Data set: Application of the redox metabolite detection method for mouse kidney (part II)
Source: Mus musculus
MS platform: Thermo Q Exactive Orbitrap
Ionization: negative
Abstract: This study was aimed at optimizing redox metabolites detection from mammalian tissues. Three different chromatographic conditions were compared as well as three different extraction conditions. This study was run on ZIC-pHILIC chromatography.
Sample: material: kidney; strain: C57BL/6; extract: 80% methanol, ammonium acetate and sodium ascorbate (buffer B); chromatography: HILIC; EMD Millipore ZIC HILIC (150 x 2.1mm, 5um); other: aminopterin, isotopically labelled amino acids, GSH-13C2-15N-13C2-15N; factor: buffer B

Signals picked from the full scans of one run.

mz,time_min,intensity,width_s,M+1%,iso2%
226.049,9.01,2.7e6,14,7,-
78.959,9.01,1.4e6,13,-,-
228.081,9.01,1.4e6,19,13,-
241.072,9.01,1.3e6,13,-,-
513.198,9.01,1.1e6,12,16,-
157.123,9.01,9.4e5,349,-,-
181.027,9.01,8.8e5,16,-,-
125.001,9.01,8.7e5,20,-,-
346.078,9.01,8.0e5,13,-,-
96.969,9.01,7.1e5,6,-,-
381.111,9.03,3.5e7,14,-,-
603.159,9.03,6.3e6,12,22,-
124.002,9.04,1.6e6,9,-,-
526.119,9.04,1.1e6,13,15,-
432.128,9.04,7.6e5,9,17,-
383.106,9.06,1.4e6,11,-,-
346.056,9.06,1.4e8,14,-,-
114.020,9.06,8.8e6,17,-,-
382.114,9.06,3.9e6,13,13,4
300.040,9.06,3.4e6,18,-,-
522.088,9.06,1.7e6,12,22,7
763.233,9.06,7.1e5,12,-,-
728.177,9.08,2.0e6,12,27,-
853.194,9.08,7.4e5,13,48,-
471.071,9.11,2.3e7,13,14,4
347.060,9.11,1.4e7,16,16,2
506.125,9.11,2.5e6,12,-,-
693.123,9.11,2.2e6,12,31,-
124.003,9.11,2.0e6,6,-,-
631.142,9.11,1.2e6,10,19,-
353.096,9.11,1.0e6,13,-,-
596.086,9.11,9.4e5,9,-,-
186.004,9.13,2.3e7,19,7,-
362.037,9.13,7.1e6,13,15,4
79.957,9.13,1.5e6,19,-,-
533.067,9.13,1.5e6,10,20,-
721.103,9.13,8.2e5,10,-,-
124.007,9.16,2.7e8,19,2,5
249.022,9.16,2.0e7,14,-,-
125.007,9.16,2.1e6,22,-,-
271.004,9.16,1.8e6,16,-,-
94.981,9.18,6.9e6,19,-,-
251.018,9.18,1.9e6,12,-,-
125.004,9.18,1.0e6,17,-,-
124.003,9.21,2.2e6,7,-,-
499.052,9.21,1.8e6,10,-,-
124.014,9.21,1.0e6,16,-,-
108.013,9.21,9.2e5,17,-,-
250.026,9.21,9.1e5,13,-,-
164.000,9.21,7.7e5,19,-,-
787.121,9.23,4.2e6,12,31,10
127.051,9.23,1.2e6,15,-,-
145.062,9.25,2.4e7,18,6,1
540.053,9.28,9.7e6,13,-,-
73.569,9.28,7.9e5,9,-,-
662.104,9.30,2.2e7,14,25,6
541.057,9.33,1.7e6,14,23,-
249.055,9.33,1.4e6,15,10,5
131.046,9.33,1.1e6,9,-,-
188.057,9.35,1.7e6,15,8,-
195.051,9.38,1.3e7,16,7,2
335.065,9.38,1.4e6,14,-,-
431.092,9.42,4.8e6,14,15,9
286.060,9.47,4.8e6,18,9,4
324.094,9.47,1.8e6,15,11,4
341.109,9.47,7.3e5,14,-,-
152.535,9.52,3.8e6,13,11,-
328.059,9.52,1.9e6,14,10,-
306.077,9.54,1.0e8,14,11,4
613.163,9.54,1.1e6,10,26,-
102.056,9.55,2.5e6,6,-,-
128.035,9.57,7.5e6,6,-,-
74.025,9.57,1.4e6,6,-,-
261.109,9.57,7.7e5,15,11,-
272.089,9.57,7.3e5,13,14,-
321.131,9.62,1.5e6,15,18,-
225.099,9.62,1.1e6,13,13,-
174.041,9.65,1.1e7,13,8,1
110.985,9.65,3.1e6,13,-,-
521.133,9.65,1.8e6,9,21,5
148.050,9.65,1.4e6,13,-,-
146.040,9.65,1.2e6,9,-,-
318.096,9.65,1.1e6,3,9,-
128.035,9.67,1.1e7,10,7,-
315.081,9.67,1.3e6,10,13,-
146.046,9.69,1.7e8,13,6,-
102.056,9.69,5.2e6,12,5,-
168.028,9.69,2.2e6,16,9,-
383.084,9.69,9.6e5,10,15,1
104.035,9.69,8.8e5,18,-,-
74.025,9.72,3.3e6,9,-,-
307.115,9.72,2.6e6,12,13,-
423.030,9.72,8.6e5,13,12,-
214.049,9.74,6.9e7,15,5,1
133.034,9.74,3.1e6,6,-,-
96.970,9.74,2.4e6,6,-,-
429.105,9.74,1.7e6,10,15,-
124.007,9.77,1.0e7,6,-,-
346.056,9.77,5.8e6,3,9,3
175.025,9.77,4.1e6,6,-,-
286.060,9.77,3.9e6,3,-,-
135.030,9.77,2.8e6,6,-,-
318.096,9.77,2.3e6,3,9,-
662.104,9.77,1.3e6,3,20,4
161.046,9.77,8.0e5,21,-,-
236.031,9.77,7.4e5,14,7,-
329.112,9.77,7.2e5,10,10,-
116.047,9.82,9.1e5,18,-,-
397.115,9.84,1.2e6,10,14,-
132.030,9.84,8.5e7,15,0,1
244.059,9.84,1.1e7,12,7,-
96.970,9.84,6.4e6,12,-,-
558.066,9.84,3.7e6,14,15,4
133.034,9.84,3.6e6,10,-,-
88.040,9.84,1.4e6,15,-,-
115.004,9.84,1.3e6,16,-,-
117.019,9.84,1.1e6,6,-,-
114.020,9.84,7.1e5,16,-,-
182.059,9.87,6.0e6,15,6,-
386.063,9.87,1.6e6,9,9,-
129.019,9.87,1.5e6,21,-,-
154.012,9.87,1.2e6,12,-,-
122.985,9.87,8.2e5,15,-,-
78.959,9.89,1.5e6,13,-,-
304.044,9.91,7.0e6,9,8,3
134.047,9.91,1.2e6,23,8,-
354.073,9.91,9.6e5,9,10,4
171.006,9.94,6.2e7,13,3,1
290.099,9.94,9.8e5,14,11,-
118.023,9.94,7.3e5,6,-,-
343.021,9.96,1.0e7,9,6,3
229.012,9.96,4.1e6,12,-,-
89.024,9.96,7.7e5,118,-,-
363.034,9.99,5.4e6,11,12,4
270.932,9.99,3.1e6,9,-,-
445.052,9.99,1.0e6,9,11,4
426.023,10.01,2.1e7,13,12,-
381.045,10.01,1.6e6,11,-,-
129.019,10.02,3.4e6,11,7,-
96.970,10.02,2.3e6,10,-,-
116.929,10.02,1.2e6,15,-,-
117.019,10.06,3.6e7,16,4,1
147.030,10.06,1.1e7,23,6,1
273.038,10.06,3.6e6,15,8,-
495.043,10.06,1.7e6,9,15,4
73.030,10.06,1.5e6,16,3,-
323.029,10.12,1.4e7,14,10,2
606.075,10.13,1.2e7,13,19,5
274.105,10.13,4.2e6,12,11,1
129.019,10.13,3.7e6,17,-,-
302.534,10.13,2.7e6,14,6,-
298.070,10.13,2.4e6,12,10,-
515.056,10.13,1.0e6,11,17,4
428.027,10.13,1.0e6,19,12,-
493.027,10.13,7.4e5,9,11,-
191.020,10.17,5.8e6,32,6,-
361.018,10.17,3.0e6,11,11,3
487.100,10.17,3.0e6,13,17,3
168.991,10.17,2.2e6,15,3,-
203.068,10.17,1.3e6,15,9,-
209.030,10.17,9.5e5,28,-,-
296.038,10.17,7.8e5,17,-,-
87.009,10.24,9.7e5,36,-,-
317.111,10.26,1.4e6,12,12,-
253.050,10.28,2.5e6,13,7,4
167.997,10.35,7.0e5,15,-,-
347.040,10.39,1.8e7,12,10,2
105.019,10.39,2.7e6,7,-,-
239.017,10.39,2.1e6,12,8,8
173.016,10.39,1.3e6,15,12,-
369.022,10.39,8.8e5,10,11,-
100.986,10.39,8.1e5,45,-,-
193.035,10.46,4.0e6,26,-,-
103.004,10.46,9.7e5,15,-,-
229.012,10.48,2.5e6,19,-,-
96.970,10.49,2.1e7,7,-,-
105.019,10.49,8.5e6,17,4,-
78.959,10.49,5.8e6,9,-,-
177.004,10.49,1.9e6,19,6,-
445.017,10.49,1.7e6,9,12,3
281.031,10.53,1.3e6,11,5,-
206.031,10.53,8.0e5,15,-,-
326.989,10.55,8.5e5,11,9,4
140.012,10.57,3.2e7,15,2,1
237.989,10.57,7.6e6,11,3,2
260.125,10.57,3.0e6,13,12,-
358.102,10.59,7.0e5,13,12,-
96.970,10.60,4.4e7,13,-,-
194.947,10.60,2.0e7,15,-,-
176.936,10.60,9.9e6,15,-,-
322.045,10.60,1.2e6,13,9,-
84.009,10.60,7.9e5,128,-,-
133.014,10.64,3.8e7,15,5,1
292.924,10.64,3.8e6,13,-,-
115.004,10.64,3.1e6,13,4,-
357.000,10.64,1.9e6,13,10,4
216.928,10.64,7.9e5,30,-,-
259.022,10.67,4.9e6,14,6,-
412.883,10.67,7.5e5,15,-,-
334.880,10.67,7.0e5,16,-,-
333.060,10.71,1.2e6,14,13,-
314.906,10.71,9.1e5,19,-,-
254.913,10.75,1.1e6,24,-,-
629.138,10.77,1.5e6,13,26,6
288.120,10.78,2.3e6,11,9,2
75.009,10.78,9.2e5,22,-,-
393.012,10.78,8.2e5,15,-,-
217.056,10.78,7.6e5,11,-,-
435.120,10.80,3.0e6,12,20,-
152.986,10.82,2.7e6,17,5,6
174.947,10.82,9.4e5,37,-,-
217.119,10.82,7.6e5,13,13,-
299.015,10.82,7.1e5,19,10,-
289.033,10.85,3.1e6,12,8,-
423.023,10.87,9.1e6,14,14,-
255.075,10.87,1.6e6,13,8,-
135.030,10.89,6.7e7,22,4,1
179.056,10.89,5.8e7,19,7,1
207.015,10.89,2.1e7,19,6,1
395.064,10.89,8.6e6,14,13,3
387.118,10.89,5.3e6,13,12,3
277.033,10.89,5.1e6,15,7,3
445.054,10.89,3.9e6,13,11,4
422.027,10.89,2.5e6,14,-,-
161.046,10.89,1.8e6,19,-,-
367.106,10.89,7.6e5,13,13,-
394.068,10.91,2.2e6,14,-,-
505.989,10.93,2.1e6,15,11,2
359.120,10.93,9.5e5,12,18,4
201.038,10.93,8.8e5,17,-,-
565.049,10.96,8.7e6,13,15,4
402.996,10.96,1.4e6,13,9,4
176.020,11.00,2.0e6,15,6,-
104.035,11.00,1.1e6,15,-,-
282.020,11.03,1.0e6,14,-,-
78.959,11.03,7.2e5,6,-,-
230.997,11.03,7.1e5,16,-,-
482.102,11.07,1.9e6,18,19,10
362.051,11.14,1.5e7,14,11,2
356.099,11.14,9.6e6,13,15,3
180.522,11.14,1.1e6,15,-,-
454.076,11.14,9.1e5,14,16,5
124.007,11.18,2.2e6,9,-,-
146.046,11.18,1.4e6,9,-,-
286.060,11.18,1.2e6,4,9,6
171.006,11.18,1.2e6,9,-,-
346.056,11.18,1.0e6,7,10,-
132.030,11.18,9.6e5,17,-,-
318.095,11.18,8.2e5,17,-,-
78.959,11.18,7.0e5,11,-,-
742.072,11.21,2.5e6,15,27,7
309.507,11.21,1.5e6,12,4,-
259.022,11.25,2.3e6,14,8,2
184.986,11.25,2.0e6,24,-,-
425.081,11.32,2.1e7,13,16,8
481.001,11.32,7.0e5,15,18,43
275.088,11.34,8.4e6,12,12,1
209.030,11.36,7.8e5,28,-,-
100.986,11.36,7.6e5,22,-,-
241.060,11.39,2.3e7,16,7,1
535.084,11.41,1.4e6,14,41,-
168.981,11.43,2.0e6,17,4,6
263.041,11.43,1.0e6,18,6,-
146.046,11.50,7.8e6,13,5,1
309.088,11.50,3.6e6,11,9,4
190.036,11.50,3.2e6,13,7,-
128.035,11.50,7.9e5,17,6,-
290.099,11.50,7.3e5,12,12,-
205.035,11.54,1.2e6,20,7,-
124.007,11.58,2.1e6,9,-,-
132.030,11.58,1.4e6,9,-,-
286.060,11.58,1.1e6,4,10,-
171.006,11.58,9.6e5,9,-,-
346.056,11.58,8.5e5,4,8,-
143.108,11.58,7.0e5,76,-,-
88.988,11.68,1.8e6,15,-,-
254.982,11.72,4.8e6,21,6,5
166.975,11.72,1.1e6,15,3,-
351.057,11.79,1.3e6,14,15,-
611.147,11.83,1.9e7,12,24,9
305.069,11.83,8.2e6,12,25,-
709.116,11.83,1.1e6,13,30,18
633.129,11.83,1.0e6,15,23,11
96.960,11.90,5.3e6,15,-,-
194.928,11.90,7.0e5,11,-,-
135.030,11.94,1.6e6,7,-,-
442.018,11.94,9.1e5,15,11,7
173.009,11.94,7.5e5,15,9,-
554.125,11.96,8.0e5,14,23,9
191.020,12.01,2.2e7,17,7,1
111.009,12.01,9.0e5,13,5,-
96.970,12.05,1.2e6,31,-,-
175.025,12.08,1.6e7,13,7,1
205.035,12.08,2.6e6,17,8,-
157.014,12.08,2.4e6,13,7,-
338.989,12.08,9.5e5,19,-,-
100.986,12.16,7.9e5,52,-,-
135.030,12.37,9.6e5,11,5,-
100.986,12.37,8.6e5,17,-,-
100.986,12.63,7.6e5,17,-,-
129.019,12.70,2.0e6,15,5,-
173.009,12.70,1.1e6,15,7,-
96.970,12.70,7.8e5,33,-,-
579.028,12.77,5.5e6,13,18,5
94.981,12.77,4.6e6,9,-,-
601.010,12.77,8.2e5,15,-,-
100.986,12.92,8.3e5,9,-,-
116.929,12.92,7.7e5,17,-,-
94.981,12.99,4.9e6,48,-,-
116.929,13.36,1.1e6,11,-,-
172.958,13.57,2.7e6,85,-,-
84.009,13.57,8.5e5,33,3,-
100.986,13.61,8.0e5,11,-,-
116.929,13.68,1.4e6,11,-,-
116.929,13.87,1.8e6,9,-,-
84.009,13.87,8.6e5,9,-,-
145.098,13.97,1.2e6,10,-,-
94.981,14.06,4.8e6,30,-,-
145.098,14.09,1.5e6,15,7,-
100.986,14.16,8.4e5,21,-,-
94.981,14.36,4.6e6,31,-,-
117.929,14.36,1.2e6,16,-,-
100.986,14.36,8.1e5,12,-,-
272.883,14.44,1.5e6,145,-,-
117.929,14.46,1.4e6,6,-,-
116.929,14.49,1.1e7,154,-,-
194.906,14.49,8.6e6,205,-,-
100.986,14.49,8.9e5,7,-,-
195.906,14.51,1.4e6,183,-,-
117.929,14.53,1.3e6,13,-,-
173.104,14.73,2.8e6,25,7,-
117.929,14.73,1.2e6,7,-,-
84.009,14.81,1.1e6,12,-,-
117.929,14.86,1.2e6,7,-,-
100.986,14.86,8.1e5,10,-,-
84.009,15.03,9.4e5,6,-,-
100.986,15.08,7.9e5,10,-,-
117.929,15.11,1.1e6,9,-,-
94.981,15.21,4.1e6,9,-,-
100.986,15.23,8.8e5,49,-,-
117.929,15.31,1.1e6,18,-,-
157.123,15.58,7.4e5,48,-,-
94.981,15.66,4.2e6,45,-,-
157.123,16.18,7.2e5,21,-,-
94.981,16.38,4.1e6,61,-,-
100.986,16.38,7.9e5,30,-,-
117.929,16.41,8.1e5,10,-,-
84.009,16.71,8.3e5,24,-,-
100.986,16.83,7.2e5,12,-,-
117.929,16.88,7.2e5,10,-,-
117.929,17.23,7.7e5,13,-,-
100.986,17.33,7.9e5,30,-,-
84.009,17.43,8.9e5,15,4,-
117.929,17.45,7.7e5,19,-,-
94.981,17.60,3.6e6,6,-,-
94.993,17.60,7.1e5,4,-,-
94.993,17.68,7.1e5,6,-,-
84.009,17.70,8.9e5,10,2,-
94.981,17.73,3.6e6,9,-,-
94.981,17.95,3.5e6,24,-,-
84.009,17.95,7.4e5,21,4,-
100.986,18.15,7.9e5,27,-,-
94.993,18.38,7.7e5,4,-,-
94.981,18.40,3.5e6,15,-,-
116.929,18.45,4.2e6,27,-,-
94.993,18.55,8.6e5,12,-,-
94.981,18.60,3.5e6,63,-,-
94.993,18.83,8.2e5,7,-,-
116.929,19.00,3.7e6,30,-,-
100.986,19.00,1.2e6,12,-,-
94.993,19.08,8.2e5,6,-,-
122.968,19.08,7.0e5,9,-,-
100.986,19.13,1.6e6,7,-,-
94.993,19.20,8.8e5,7,-,-
100.986,19.23,3.0e6,6,-,-
140.978,19.25,7.1e5,15,-,-
144.975,19.28,8.0e5,10,-,-
94.993,19.35,7.8e5,15,-,-
116.929,19.48,2.1e6,4,-,-
100.986,19.50,1.1e7,13,2,-
116.929,19.55,2.0e6,18,-,-
367.882,19.58,1.4e6,36,8,-
334.896,19.63,2.7e6,42,-,-
162.960,19.63,1.9e6,33,-,-
347.886,19.63,1.5e6,36,-,-
440.861,19.63,1.3e6,40,-,-
84.009,19.63,8.0e5,79,-,-
94.981,19.65,3.4e6,19,-,-
166.957,19.65,1.3e6,33,-,-
612.799,19.65,1.3e6,34,10,4
824.729,19.65,1.0e6,33,-,-
506.832,19.65,8.6e5,40,-,-
312.914,19.65,7.4e5,42,-,-
294.904,19.68,2.2e6,42,-,-
400.868,19.70,3.6e6,39,-,-
268.924,19.70,7.7e5,41,-,-
930.693,19.70,7.0e5,31,-,-
140.978,19.73,4.1e6,36,-,-
100.986,19.75,1.3e7,10,-,-
122.968,19.75,9.3e6,33,1,1
